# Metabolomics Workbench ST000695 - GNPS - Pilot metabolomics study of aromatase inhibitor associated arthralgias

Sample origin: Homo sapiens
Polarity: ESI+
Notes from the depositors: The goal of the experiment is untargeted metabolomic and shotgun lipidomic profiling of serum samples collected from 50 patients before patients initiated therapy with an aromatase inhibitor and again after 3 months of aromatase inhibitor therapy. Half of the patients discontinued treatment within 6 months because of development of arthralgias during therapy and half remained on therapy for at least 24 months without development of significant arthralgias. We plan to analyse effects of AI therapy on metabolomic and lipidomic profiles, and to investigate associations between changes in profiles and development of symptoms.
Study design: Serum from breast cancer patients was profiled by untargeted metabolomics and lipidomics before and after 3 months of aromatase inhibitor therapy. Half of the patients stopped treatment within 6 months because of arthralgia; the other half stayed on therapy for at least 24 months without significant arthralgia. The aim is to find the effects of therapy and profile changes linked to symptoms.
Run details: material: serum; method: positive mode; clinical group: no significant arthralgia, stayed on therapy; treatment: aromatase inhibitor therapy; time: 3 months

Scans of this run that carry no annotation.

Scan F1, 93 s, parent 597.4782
59.063 ... 27
86.095 ... 2
117.006 ... 2
184.070 ... 4
195.036 ... 15
219.179 ... 4
222.023 ... 2
318.190 ... 3
334.174 ... 9
472.371 ... 5
495.367 ... 5
517.340 ... 5
517.368 ... 2
523.110 ... 7
524.075 ... 4
524.097 ... 8
524.120 ... 7
535.282 ... 17
537.253 ... 5
537.333 ... 4
561.405 ... 2
561.489 ... 3
562.349 ... 3
580.170 ... 52
580.197 ... 3
580.314 ... 4
580.449 ... 4
597.481 ... 100

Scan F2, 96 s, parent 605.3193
59.063 ... 8
89.066 ... 1
184.072 ... 4
195.031 ... 1
217.019 ... 8
317.181 ... 2
411.051 ... 6
529.343 ... 2
545.310 ... 3
546.351 ... 8
546.371 ... 3
547.358 ... 54
588.412 ... 1
603.480 ... 1
605.320 ... 100

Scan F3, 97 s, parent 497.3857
60.082 ... 2
86.098 ... 5
87.100 ... 1
104.108 ... 22
105.110 ... 6
125.000 ... 7
166.062 ... 2
184.074 ... 100
185.077 ... 32
258.111 ... 2
313.274 ... 2
314.276 ... 6
420.259 ... 2
479.333 ... 43
495.749 ... 2
495.774 ... 1

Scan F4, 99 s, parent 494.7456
100.076 ... 4
165.036 ... 8
184.069 ... 10
229.008 ... 2
300.290 ... 100
365.184 ... 4
435.163 ... 10
477.239 ... 11
477.313 ... 22

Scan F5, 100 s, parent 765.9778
104.109 ... 7
184.071 ... 6
459.248 ... 65
518.315 ... 100

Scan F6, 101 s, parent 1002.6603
104.108 ... 1
184.075 ... 1
459.252 ... 2
478.333 ... 2
496.340 ... 15
497.339 ... 1
510.359 ... 1
518.322 ... 6
534.293 ... 5
748.262 ... 1
748.316 ... 2
754.988 ... 2
910.550 ... 2
954.560 ... 1
954.597 ... 1
991.673 ... 31
992.703 ... 1
999.614 ... 1
1002.660 ... 100

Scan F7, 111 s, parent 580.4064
104.107 ... 3
184.073 ... 13
497.089 ... 1
504.345 ... 6
522.356 ... 100
539.131 ... 1
580.405 ... 12

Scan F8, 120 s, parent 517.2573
105.068 ... 10
111.047 ... 2
119.084 ... 37
133.064 ... 6
458.296 ... 28
500.282 ... 33
517.257 ... 100

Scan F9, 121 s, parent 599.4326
59.063 ... 2
104.112 ... 1
163.114 ... 1
179.107 ... 1
184.075 ... 1
195.036 ... 2
203.144 ... 1
219.173 ... 3
263.122 ... 1
297.256 ... 2
319.193 ... 100
337.205 ... 13
364.192 ... 5
435.179 ... 1
470.220 ... 9
513.358 ... 1
526.293 ... 9
575.404 ... 3
582.228 ... 1
582.242 ... 2
582.345 ... 2
582.369 ... 1
582.470 ... 1
599.432 ... 52

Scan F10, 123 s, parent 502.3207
104.109 ... 5
111.076 ... 1
119.088 ... 1
133.102 ... 6
149.095 ... 2
153.089 ... 1
171.120 ... 1
189.115 ... 2
195.029 ... 1
217.017 ... 1
337.200 ... 2
359.207 ... 1
405.339 ... 1
405.366 ... 1
439.321 ... 5
441.243 ... 1
441.984 ... 1
443.253 ... 48
459.245 ... 5
461.066 ... 1
475.143 ... 1
475.173 ... 4
485.256 ... 1
485.289 ... 12
485.362 ... 3
493.850 ... 1
500.757 ... 1
502.326 ... 100

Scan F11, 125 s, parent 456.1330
133.084 ... 2
159.099 ... 1
177.118 ... 1
224.949 ... 1
237.068 ... 1
255.112 ... 1
299.023 ... 9
337.154 ... 1
340.716 ... 2
349.222 ... 4
359.043 ... 2
369.069 ... 13
399.079 ... 89
415.107 ... 37
417.091 ... 7
421.360 ... 1
421.377 ... 1
433.120 ... 29
439.246 ... 1
439.294 ... 2
439.345 ... 2
443.115 ... 15
456.136 ... 100

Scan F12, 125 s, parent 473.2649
59.063 ... 14
120.986 ... 1
195.039 ... 8
279.095 ... 9
369.218 ... 4
415.115 ... 1
473.266 ... 100

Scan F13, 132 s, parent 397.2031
91.050 ... 2
95.090 ... 3
102.062 ... 2
119.085 ... 84
133.062 ... 15
135.079 ... 5
145.101 ... 4
149.023 ... 9
150.025 ... 9
196.125 ... 12
198.129 ... 2
207.106 ... 8
216.951 ... 3
231.084 ... 5
250.077 ... 5
256.961 ... 4
274.979 ... 2
277.027 ... 3
296.196 ... 10
317.277 ... 2
335.289 ... 6
335.304 ... 6
352.330 ... 58
379.301 ... 2
380.209 ... 4
380.225 ... 18
380.337 ... 9
397.199 ... 100

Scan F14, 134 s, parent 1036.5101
119.086 ... 3
133.064 ... 1
263.127 ... 2
307.118 ... 2
397.201 ... 6
411.179 ... 3
489.214 ... 1
531.273 ... 100
547.268 ... 2
548.299 ... 37
1036.506 ... 23

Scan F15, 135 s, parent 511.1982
104.109 ... 2
105.110 ... 1
184.073 ... 10
185.077 ... 3
328.297 ... 1
455.135 ... 30
455.178 ... 1
493.345 ... 5
509.557 ... 1
511.198 ... 100

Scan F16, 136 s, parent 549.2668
119.086 ... 30
120.089 ... 11
133.065 ... 5
134.069 ... 2
236.151 ... 1
263.128 ... 7
264.130 ... 5
307.119 ... 2
308.120 ... 2
397.201 ... 3
398.204 ... 9
411.178 ... 2
412.185 ... 4
489.218 ... 2
531.271 ... 2
532.276 ... 100

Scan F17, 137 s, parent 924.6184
133.084 ... 2
195.122 ... 32
377.325 ... 60
394.352 ... 100
397.199 ... 1
411.044 ... 3
435.388 ... 2
531.276 ... 6
546.350 ... 4
548.278 ... 2
548.301 ... 3
651.406 ... 4
667.387 ... 1
668.265 ... 2
668.400 ... 1
686.378 ... 2
847.652 ... 1
864.579 ... 2
864.616 ... 1
865.620 ... 2
924.618 ... 13

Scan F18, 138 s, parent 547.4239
59.063 ... 31
86.099 ... 2
146.982 ... 24
147.985 ... 2
286.286 ... 2
341.302 ... 8
342.308 ... 40
364.290 ... 3
427.000 ... 3
487.278 ... 17
488.282 ... 100
529.429 ... 3
547.429 ... 16

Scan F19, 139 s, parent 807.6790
293.003 ... 1
295.194 ... 49
313.205 ... 19
489.219 ... 3
489.239 ... 2
490.210 ... 1
490.238 ... 5
491.138 ... 3
491.215 ... 2
491.225 ... 2
491.236 ... 2
508.233 ... 3
551.235 ... 3
551.434 ... 100
569.441 ... 7
613.415 ... 2
613.456 ... 5
627.335 ... 2
649.391 ... 1
649.411 ... 2
687.341 ... 2
687.366 ... 2
747.370 ... 3
747.419 ... 2
747.454 ... 3
747.477 ... 4
789.546 ... 1
807.670 ... 53

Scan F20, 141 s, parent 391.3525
59.064 ... 70
113.130 ... 3
116.975 ... 9
121.023 ... 1
149.026 ... 22
167.033 ... 1
167.047 ... 2
195.037 ... 1
197.045 ... 12
207.102 ... 2
268.196 ... 2
295.196 ... 3
328.268 ... 3
356.211 ... 5
391.352 ... 100

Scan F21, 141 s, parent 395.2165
89.060 ... 14
90.065 ... 5
98.976 ... 10
133.087 ... 13
134.093 ... 3
151.099 ... 4
156.978 ... 14
158.994 ... 7
167.037 ... 7
170.994 ... 20
173.012 ... 11
177.109 ... 5
181.056 ... 8
195.124 ... 67
196.127 ... 47
199.027 ... 4
201.045 ... 10
209.081 ... 4
213.042 ... 3
257.111 ... 3
295.199 ... 4
313.166 ... 100
331.172 ... 21
354.193 ... 37
372.203 ... 12
378.248 ... 12
378.328 ... 93
395.217 ... 16

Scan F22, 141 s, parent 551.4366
59.065 ... 2
119.087 ... 24
120.088 ... 7
133.064 ... 6
134.064 ... 5
135.083 ... 3
136.085 ... 3
175.058 ... 4
235.153 ... 2
237.162 ... 9
238.165 ... 8
279.130 ... 7
280.122 ... 5
295.192 ... 100
298.324 ... 3
310.125 ... 5
310.144 ... 3
313.207 ... 25
355.271 ... 2
356.280 ... 3
357.282 ... 7
399.203 ... 4
400.217 ... 7
414.191 ... 2
491.217 ... 2
491.233 ... 9
534.286 ... 88
551.435 ... 55

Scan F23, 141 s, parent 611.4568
195.034 ... 3
278.225 ... 2
279.228 ... 7
280.232 ... 7
295.194 ... 100
295.226 ... 3
296.224 ... 2
297.238 ... 3
313.205 ... 31
331.206 ... 4
355.210 ... 12
373.241 ... 3
404.348 ... 2
404.369 ... 6
432.361 ... 2
462.386 ... 3
491.233 ... 3
522.442 ... 3
540.458 ... 3
551.434 ... 85
553.445 ... 2
558.460 ... 15
558.493 ... 3
569.437 ... 8
575.470 ... 3
576.470 ... 44
594.479 ... 33
611.452 ... 21

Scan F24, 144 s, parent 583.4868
104.107 ... 2
184.073 ... 11
185.075 ... 2
195.035 ... 5
297.121 ... 1
299.151 ... 1
371.054 ... 5
389.066 ... 2
507.361 ... 5
524.370 ... 12
525.374 ... 100
565.495 ... 1
583.495 ... 3

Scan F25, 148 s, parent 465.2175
59.064 ... 2
119.086 ... 7
131.082 ... 3
149.049 ... 2
167.059 ... 4
195.035 ... 7
197.074 ... 5
208.125 ... 2
220.122 ... 42
223.149 ... 17
225.064 ... 4
225.076 ... 3
234.137 ... 2
235.148 ... 98
236.124 ... 2
237.164 ... 16
251.142 ... 5
281.105 ... 4
293.306 ... 5
299.118 ... 2
313.136 ... 5
331.146 ... 100
345.209 ... 2
361.204 ... 6
403.212 ... 2
405.218 ... 2
448.097 ... 2
465.211 ... 10

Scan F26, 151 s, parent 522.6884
86.097 ... 5
104.108 ... 18
125.002 ... 4
184.072 ... 100
310.311 ... 3
328.321 ... 62
339.282 ... 3
339.298 ... 3
459.225 ... 7
477.221 ... 2
486.392 ... 4
487.385 ... 3
491.791 ... 5
504.344 ... 29
504.412 ... 5
506.360 ... 7

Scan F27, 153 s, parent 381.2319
170.996 ... 2
185.008 ... 2
320.187 ... 1
321.210 ... 100
322.213 ... 1
338.173 ... 2
339.220 ... 19
340.185 ... 9
381.231 ... 11

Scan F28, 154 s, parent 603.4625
321.210 ... 100
339.221 ... 19
603.464 ... 66

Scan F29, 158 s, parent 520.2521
147.019 ... 8
184.075 ... 4
254.973 ... 2
279.228 ... 1
321.031 ... 30
377.091 ... 100
433.152 ... 37
433.189 ... 1
447.154 ... 2
503.233 ... 98
503.408 ... 6

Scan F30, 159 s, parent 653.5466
59.063 ... 1
337.022 ... 5
393.086 ... 6
469.120 ... 3
525.182 ... 19
581.242 ... 70
593.465 ... 1
637.305 ... 100
653.544 ... 13

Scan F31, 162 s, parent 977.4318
637.296 ... 3
638.303 ... 1
638.317 ... 3
639.313 ... 5
659.287 ... 100
660.287 ... 5
661.286 ... 1
662.302 ... 2
977.435 ... 85

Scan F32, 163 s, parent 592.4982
107.087 ... 2
119.085 ... 2
171.099 ... 3
201.164 ... 2
265.216 ... 2
279.233 ... 10
291.233 ... 2
305.249 ... 4
309.243 ... 2
317.242 ... 3
321.209 ... 3
371.325 ... 3
389.341 ... 8
401.350 ... 4
403.358 ... 26
413.336 ... 2
435.342 ... 2
449.363 ... 3
457.371 ... 2
461.359 ... 4
463.362 ... 3
475.378 ... 11
521.432 ... 7
531.282 ... 3
539.448 ... 15
557.456 ... 100
575.467 ... 81
592.492 ... 20

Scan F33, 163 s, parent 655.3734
337.023 ... 4
338.027 ... 2
393.086 ... 4
394.089 ... 3
469.116 ... 1
470.120 ... 3
525.179 ... 7
526.182 ... 14
581.242 ... 17
582.243 ... 39
583.245 ... 1
636.258 ... 2
637.304 ... 11
638.305 ... 100
639.316 ... 4

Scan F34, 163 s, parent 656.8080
337.023 ... 2
338.026 ... 2
339.026 ... 1
393.085 ... 2
394.090 ... 2
395.092 ... 1
470.119 ... 1
471.123 ... 1
525.179 ... 3
526.181 ... 6
527.182 ... 9
581.241 ... 10
582.244 ... 12
583.247 ... 41
584.250 ... 3
637.304 ... 25
638.307 ... 4
639.310 ... 100
640.311 ... 10
654.331 ... 3
656.809 ... 6

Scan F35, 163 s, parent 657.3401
395.092 ... 1
525.179 ... 1
526.181 ... 1
527.183 ... 4
528.187 ... 5
581.238 ... 4
582.244 ... 3
583.243 ... 11
584.250 ... 30
637.301 ... 10
638.305 ... 8
639.307 ... 5
640.312 ... 100
654.333 ... 1
655.334 ... 1
657.335 ... 22

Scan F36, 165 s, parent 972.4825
525.178 ... 2
581.241 ... 17
637.303 ... 100
638.307 ... 4
654.330 ... 27
655.330 ... 1
972.480 ... 16

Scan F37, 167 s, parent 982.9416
525.182 ... 5
581.245 ... 14
637.300 ... 100
637.358 ... 3
638.315 ... 5
654.289 ... 1
654.326 ... 11
655.333 ... 1
659.297 ... 1
675.259 ... 68
965.509 ... 2
982.949 ... 38

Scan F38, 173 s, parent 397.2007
83.048 ... 3
91.056 ... 2
107.087 ... 3
114.140 ... 3
119.087 ... 88
133.064 ... 11
133.098 ... 4
135.077 ... 8
149.021 ... 21
150.024 ... 24
157.082 ... 4
173.093 ... 3
192.926 ... 5
207.101 ... 4
216.947 ... 7
249.086 ... 6
256.964 ... 16
262.159 ... 8
263.128 ... 14
274.985 ... 8
276.937 ... 8
277.017 ... 12
295.034 ... 2
337.275 ... 5
362.206 ... 4
380.209 ... 18
380.295 ... 3
397.204 ... 100

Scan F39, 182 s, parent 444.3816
57.072 ... 2
59.063 ... 43
109.105 ... 1
139.145 ... 2
233.196 ... 1
250.180 ... 2
274.251 ... 3
299.168 ... 10
315.181 ... 1
347.301 ... 2
347.320 ... 4
381.372 ... 7
399.243 ... 8
399.258 ... 2
408.387 ... 11
409.364 ... 6
426.397 ... 3
427.221 ... 2
427.295 ... 2
427.305 ... 3
444.378 ... 100

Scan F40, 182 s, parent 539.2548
107.050 ... 5
119.084 ... 2
131.052 ... 2
131.084 ... 7
144.057 ... 2
147.081 ... 3
159.081 ... 36
175.014 ... 13
184.073 ... 13
185.080 ... 1
231.079 ... 9
243.082 ... 2
253.116 ... 8
276.979 ... 1
281.053 ... 1
355.062 ... 1
375.215 ... 2
388.248 ... 2
393.011 ... 4
479.200 ... 3
483.146 ... 5
483.169 ... 2
483.191 ... 12
522.343 ... 2
522.395 ... 1
522.421 ... 5
522.445 ... 5
539.253 ... 100

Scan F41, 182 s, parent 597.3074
59.062 ... 12
263.234 ... 2
279.233 ... 1
281.246 ... 4
299.274 ... 1
317.269 ... 1
455.134 ... 5
497.351 ... 1
544.478 ... 4
561.487 ... 3
562.491 ... 14
579.508 ... 1
580.470 ... 1
580.499 ... 1
580.515 ... 1
597.307 ... 100

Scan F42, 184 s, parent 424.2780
89.061 ... 4
89.070 ... 1
96.996 ... 2
101.062 ... 7
110.004 ... 2
123.116 ... 1
127.117 ... 2
129.094 ... 1
133.090 ... 5
149.024 ... 15
149.132 ... 2
171.112 ... 2
177.111 ... 1
180.077 ... 2
230.251 ... 10
237.149 ... 25
239.144 ... 45
266.153 ... 6
309.243 ... 4
315.274 ... 7
323.221 ... 5
364.196 ... 16
407.321 ... 3
407.341 ... 16
422.279 ... 12
424.279 ... 100

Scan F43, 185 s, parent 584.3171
131.064 ... 3
131.088 ... 1
133.083 ... 3
159.081 ... 19
175.021 ... 6
177.114 ... 2
185.100 ... 3
195.034 ... 26
196.042 ... 12
219.174 ... 7
220.179 ... 3
245.230 ... 6
299.141 ... 3
371.233 ... 25
372.052 ... 13
373.088 ... 3
389.061 ... 9
390.061 ... 20
483.183 ... 10
531.430 ... 9
539.249 ... 61
539.269 ... 25
549.441 ... 10
566.088 ... 2
567.451 ... 18
567.496 ... 7
584.318 ... 100

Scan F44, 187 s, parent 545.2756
98.990 ... 1
144.945 ... 2
165.031 ... 5
183.042 ... 13
229.003 ... 44
379.105 ... 15
433.766 ... 2
435.170 ... 100
545.278 ... 36

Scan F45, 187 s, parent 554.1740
207.034 ... 8
223.063 ... 19
225.038 ... 2
265.016 ... 2
267.000 ... 21
281.048 ... 19
285.000 ... 4
297.078 ... 2
297.092 ... 4
299.066 ... 1
315.090 ... 3
341.023 ... 1
355.071 ... 72
371.101 ... 100
419.184 ... 3
419.198 ... 2
420.174 ... 6
429.082 ... 3
519.137 ... 8
537.136 ... 5
537.169 ... 8

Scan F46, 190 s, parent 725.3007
116.969 ... 6
134.979 ... 2
195.035 ... 100
628.497 ... 2
725.290 ... 38

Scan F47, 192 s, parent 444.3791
59.062 ... 40
100.108 ... 3
100.115 ... 3
250.177 ... 7
310.215 ... 11
311.298 ... 3
323.229 ... 26
324.230 ... 100
328.228 ... 5
336.319 ... 2
341.239 ... 8
342.214 ... 2
342.238 ... 25
343.190 ... 8
360.250 ... 2
363.355 ... 5
381.364 ... 2
383.254 ... 8
384.247 ... 17
384.260 ... 7
384.288 ... 3
399.257 ... 3
403.202 ... 2
403.241 ... 6
409.383 ... 6
427.281 ... 5
427.304 ... 5
444.377 ... 99

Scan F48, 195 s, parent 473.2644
59.063 ... 15
195.039 ... 13
219.176 ... 2
220.186 ... 2
279.097 ... 4
413.154 ... 2
473.261 ... 100

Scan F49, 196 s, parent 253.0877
59.063 ... 47
88.938 ... 4
114.952 ... 3
116.968 ... 81
134.979 ... 6
152.987 ... 2
195.036 ... 100
253.087 ... 12

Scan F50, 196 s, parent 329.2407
98.982 ... 2
311.322 ... 7
329.245 ... 100

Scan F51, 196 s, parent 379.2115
59.061 ... 3
76.042 ... 13
95.088 ... 4
109.107 ... 9
123.119 ... 5
135.114 ... 5
149.021 ... 23
233.184 ... 9
251.207 ... 22
280.224 ... 10
308.214 ... 15
308.234 ... 5
326.233 ... 59
337.134 ... 5
338.199 ... 13
344.241 ... 28
344.261 ... 4
362.253 ... 100
